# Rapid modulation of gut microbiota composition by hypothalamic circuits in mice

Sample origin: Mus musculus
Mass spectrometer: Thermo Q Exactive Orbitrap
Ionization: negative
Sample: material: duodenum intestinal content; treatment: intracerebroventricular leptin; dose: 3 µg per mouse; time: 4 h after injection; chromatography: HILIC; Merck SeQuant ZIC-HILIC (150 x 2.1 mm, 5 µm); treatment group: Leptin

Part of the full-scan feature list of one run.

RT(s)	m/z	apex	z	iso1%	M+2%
838	134.866	2.1e5	-	-	-
838	292.115	1.8e5	-	-	-
838	157.977	1.1e5	-	-	-
838	313.239	1.1e5	-	-	-
838	417.174	5.8e4	-	-	-
838	126.021	5.3e4	-	-	-
838	139.005	4.4e4	-	-	-
838	84.944	3.7e4	-	-	-
838	182.923	3.6e4	-	-	-
838	82.947	3.3e4	-	-	-
838	224.078	3.3e4	-	-	-
838	249.922	3.2e4	-	-	-
838	243.171	3.0e4	-	-	-
838	316.949	3.0e4	-	-	-
838	115.016	2.9e4	-	-	-
838	166.016	2.7e4	-	-	-
838	157.052	2.6e4	-	-	-
841	90.981	4.1e5	-	-	-
841	203.937	9.7e4	-	-	-
841	135.972	6.7e4	-	-	-
841	140.037	6.7e4	-	-	-
841	232.945	6.0e4	-	-	-
841	295.228	5.8e4	-	-	-
841	213.125	5.4e4	-	-	-
841	229.156	5.2e4	-	-	-
841	190.055	5.0e4	-	-	-
841	153.032	4.8e4	-	-	-
841	233.930	4.4e4	-	-	-
841	333.142	3.8e4	-	-	-
841	218.042	2.8e4	-	-	-
845	245.089	1.8e5	-	-	-
845	182.997	1.2e5	-	-	-
845	357.251	1.1e5	-	-	-
845	254.015	1.0e5	-	-	-
845	208.935	9.4e4	-	-	-
845	140.013	7.6e4	-	-	-
845	258.916	6.8e4	-	-	-
845	349.137	5.9e4	-	-	-
845	162.984	5.0e4	-	-	-
845	118.905	4.8e4	-	-	-
845	112.042	4.5e4	-	-	-
845	237.062	4.3e4	-	-	-
845	242.052	4.0e4	-	-	-
845	233.936	3.2e4	-	-	-
845	145.943	2.6e4	-	-	-
848	113.056	1.8e5	-	-	-
848	182.983	1.5e5	-	-	-
848	181.948	9.8e4	-	-	-
848	229.006	8.8e4	-	-	-
848	281.074	7.5e4	-	-	-
848	143.036	6.2e4	-	-	-
848	114.021	5.1e4	-	-	-
848	226.997	5.0e4	-	-	-
848	103.005	4.7e4	-	-	-
848	194.925	4.5e4	-	-	-
848	207.919	4.5e4	-	-	-
848	138.032	3.2e4	-	-	-
848	157.038	3.1e4	-	-	-
848	458.299	3.0e4	-	-	-
851	218.079	3.6e5	-	-	-
851	155.047	1.7e5	-	-	-
851	159.966	8.4e4	-	-	-
851	164.949	5.5e4	-	-	-
851	225.000	3.2e4	-	-	-
851	98.026	3.1e4	-	-	-
854	158.058	4.1e5	-	-	-
854	235.954	2.9e5	-	-	-
854	180.974	1.6e5	-	-	-
854	157.013	1.6e5	-	-	-
854	102.958	1.3e5	-	-	-
854	119.948	1.3e5	-	-	-
854	189.859	1.3e5	-	-	-
854	174.003	1.1e5	-	-	-
854	197.964	7.2e4	-	-	-
854	565.049	7.2e4	-	-	-
854	248.960	7.1e4	-	-	-
854	376.148	5.5e4	-	-	-
854	567.255	5.4e4	-	-	-
854	146.925	4.6e4	-	-	-
854	118.024	4.5e4	-	-	-
854	143.072	3.8e4	-	-	-
854	240.911	3.6e4	-	-	-
854	236.954	3.2e4	-	-	-
854	121.006	2.9e4	-	-	-
854	125.048	2.4e4	-	-	-
857	68.996	3.6e5	-	-	-
857	112.939	1.7e5	-	-	-
857	116.930	7.4e4	-	-	-
857	368.194	6.0e4	-	-	-
857	214.880	4.9e4	-	-	-
857	192.068	3.9e4	-	-	-
857	267.953	3.7e4	-	-	-
857	237.950	2.6e4	-	-	-
857	174.100	2.4e4	-	-	-
860	129.977	3.9e5	-	-	-
860	91.028	3.6e5	-	-	-
860	130.959	7.9e4	-	-	-
860	403.137	4.8e4	-	-	-
860	145.015	2.6e4	-	-	-
864	86.000	3.0e5	-	-	-
